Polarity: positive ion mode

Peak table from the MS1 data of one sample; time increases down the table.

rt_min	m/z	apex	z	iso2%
17.22	870.758	2.9e1	-	-
17.22	527.519	2.6e1	-	-
17.22	143.062	2.0e1	-	-
17.23	670.615	6.0e1	-	-
17.23	718.710	5.0e1	-	-
17.23	559.496	3.7e1	-	-
17.23	385.291	2.0e1	-	-
17.23	197.970	1.6e1	-	-
17.23	623.613	7.0e1	-	-
17.23	522.490	7.0e1	-	-
17.23	553.544	5.6e1	-	-
17.23	689.644	5.5e1	-	-
17.23	671.604	4.5e1	-	-
17.23	537.500	4.2e1	-	-
17.23	673.879	3.1e1	-	-
17.24	700.655	5.9e1	-	-
17.24	572.511	5.8e1	-	-
17.24	573.508	3.7e1	-	-
17.24	571.468	3.4e1	-	-
17.24	1084.762	3.1e1	-	-
17.24	544.481	2.9e1	-	-
17.24	906.809	2.7e1	-	-
17.25	546.490	5.2e1	-	-
17.25	558.483	4.6e1	-	-
17.25	530.458	3.3e1	-	-
17.25	598.621	3.2e1	-	-
17.25	542.447	2.0e1	-	-
17.25	786.773	1.6e1	-	-
17.26	652.660	7.1e1	-	-
17.26	563.518	6.1e1	-	-
17.26	659.614	5.7e1	-	-
17.26	584.594	5.0e1	-	-
17.26	599.513	4.5e1	-	-
17.26	469.920	3.6e1	-	-
17.26	480.444	3.3e1	-	-
17.26	760.738	3.0e1	-	-
17.26	517.430	2.3e1	-	-
17.27	589.533	6.1e1	-	-
17.27	1348.868	4.9e1	-	-
17.27	777.525	4.8e1	1	-
17.27	555.557	4.1e1	-	-
17.27	728.697	4.1e1	-	-
17.27	838.825	3.5e1	-	-
17.27	1085.750	1.6e1	-	-
17.28	680.468	8.0e1	-	-
17.28	704.696	6.8e1	1	-
17.28	701.395	6.4e1	-	-
17.28	747.513	6.2e1	1	-
17.28	611.617	5.0e1	-	-
17.28	730.698	4.6e1	-	-
17.28	401.932	4.3e1	-	-
17.28	694.713	3.7e1	-	-
17.28	619.429	3.1e1	-	-
17.28	481.456	1.7e1	-	-
17.28	702.679	6.7e1	-	-
17.28	631.575	6.1e1	-	-
17.28	736.522	5.9e1	1	-
17.28	673.618	5.9e1	-	-
17.28	651.644	5.6e1	-	-
17.28	770.821	5.5e1	-	-
17.28	399.311	5.2e1	-	-
17.28	734.776	4.6e1	-	-
17.28	731.487	4.6e1	-	-
17.28	756.724	2.7e1	-	-
17.28	697.622	2.5e1	-	-
17.28	186.143	2.0e1	-	-
17.28	243.933	1.9e1	-	-
17.29	265.961	8.1e1	-	-
17.29	635.606	8.1e1	-	-
17.29	645.598	6.6e1	-	-
17.29	651.632	5.9e1	-	-
17.29	551.526	5.7e1	-	-
17.29	1083.755	4.7e1	-	-
17.29	687.644	3.7e1	-	-
17.29	1347.831	3.6e1	-	-
17.29	703.673	3.0e1	-	-
17.29	326.876	2.0e1	-	-
17.29	1074.716	2.0e1	-	-
17.29	493.447	1.9e1	-	-
17.29	481.447	1.5e1	-	-
17.30	614.545	7.5e1	-	-
17.30	567.554	6.5e1	-	-
17.30	686.655	5.7e1	-	-
17.30	661.616	5.6e1	-	-
17.30	532.474	5.0e1	-	-
17.30	535.497	3.9e1	-	-
17.30	683.617	2.8e1	-	-
17.30	450.390	2.0e1	-	-
17.31	678.673	6.7e1	-	-
17.31	634.872	6.2e1	-	-
17.31	639.636	4.7e1	-	-
17.31	569.577	4.5e1	-	-
17.31	575.386	3.1e1	-	-
17.31	741.880	2.5e1	-	-
17.32	422.326	6.9e1	-	-
17.32	684.630	5.2e1	-	-
17.32	716.696	4.9e1	-	-
17.32	533.468	3.9e1	-	-
17.32	519.427	3.3e1	-	-
17.32	699.609	3.1e1	-	-
17.33	487.361	5.6e1	-	-
17.33	906.815	2.8e1	-	-
17.33	537.904	2.8e1	-	-
17.33	719.701	2.8e1	-	-
17.33	355.273	2.3e1	-	-
17.33	490.420	2.3e1	-	-
17.34	577.537	6.9e1	-	-
17.34	573.498	4.6e1	-	-
17.34	535.487	4.5e1	-	-
17.34	744.713	4.2e1	-	-
17.34	521.481	3.4e1	-	-
17.34	760.749	2.6e1	-	-
17.34	498.892	6.8e1	-	-
17.34	677.668	5.1e1	-	-
17.34	146.980	4.4e1	-	-
17.34	559.485	3.7e1	-	-
17.34	575.396	3.1e1	-	-
17.34	715.680	2.8e1	-	-
17.35	581.571	7.7e1	-	-
17.35	560.506	6.3e1	-	-
17.35	563.524	6.1e1	-	-
17.35	549.504	5.1e1	-	-
17.35	625.525	3.1e1	-	-
17.35	478.433	2.4e1	-	-
17.35	497.480	2.3e1	-	-
17.35	769.709	1.7e1	-	-
17.36	574.526	7.0e1	-	-
17.36	520.475	6.3e1	-	-
17.36	406.327	3.7e1	-	-
17.37	668.626	5.5e1	-	-
17.37	587.516	4.9e1	-	-
17.37	498.495	4.8e1	-	-
17.37	530.455	4.5e1	-	-
17.37	754.713	3.5e1	-	-
17.37	186.141	2.1e1	-	-
17.37	438.380	1.6e1	-	-
17.37	748.524	1.5e1	-	-
17.37	304.966	1.4e1	-	-
17.38	704.680	6.4e1	-	-
17.38	537.502	5.6e1	-	-
17.38	508.476	5.1e1	-	-
17.38	525.503	4.4e1	-	-
17.38	527.524	3.3e1	-	-
17.38	146.977	2.9e1	-	-
17.39	579.544	7.6e1	-	-
17.39	675.642	5.7e1	-	-
17.39	665.660	4.8e1	-	-
17.39	597.610	4.3e1	-	-
17.39	732.726	3.4e1	-	-
17.39	470.467	2.3e1	-	-
17.39	877.824	2.2e1	-	-
17.39	865.615	2.1e1	-	-
17.39	617.562	7.2e1	-	-
17.39	647.616	7.0e1	-	-
17.39	600.535	6.8e1	-	-
17.39	642.586	6.5e1	-	-
17.39	656.586	5.9e1	-	-
17.39	496.476	5.6e1	-	-
17.39	728.686	5.1e1	-	-
17.39	598.512	4.1e1	-	-
17.39	514.523	3.6e1	-	-
17.39	509.475	2.8e1	-	-
17.39	684.197	2.7e1	-	-
17.39	713.664	2.7e1	-	-
17.39	107.966	2.1e1	-	-
17.39	569.457	2.0e1	-	-
17.40	510.491	5.9e1	-	-
17.40	539.521	5.1e1	-	-
17.40	569.565	4.8e1	-	-
17.41	661.619	7.4e1	-	-
17.41	566.876	7.0e1	-	-
17.41	352.352	4.5e1	-	-
17.41	498.487	3.8e1	-	-
17.41	731.716	3.4e1	-	-
17.41	697.601	2.8e1	-	-
17.41	741.860	2.6e1	-	-
17.41	685.190	2.4e1	-	-
17.41	698.206	2.2e1	-	-
17.42	663.463	5.7e1	-	-
17.42	584.593	5.1e1	-	-
17.42	521.466	3.2e1	-	-
17.42	684.183	2.8e1	-	-
17.43	615.547	5.8e1	-	-
17.43	659.603	5.6e1	-	-
17.43	555.549	4.2e1	-	-
17.43	699.205	2.0e1	-	-
17.43	1006.721	1.5e1	-	-
17.43	887.740	1.5e1	-	-
17.44	690.667	7.2e1	-	-
17.44	510.500	6.1e1	-	-
17.44	484.481	3.8e1	-	-
17.44	685.614	3.6e1	-	-
17.44	687.645	3.2e1	-	-
17.44	756.724	2.8e1	-	-
17.44	243.936	2.3e1	-	-
17.45	605.565	8.1e1	-	-
17.45	498.887	6.2e1	-	-
17.45	597.588	5.7e1	-	-
17.45	532.478	4.9e1	-	-
17.45	668.589	4.3e1	-	-
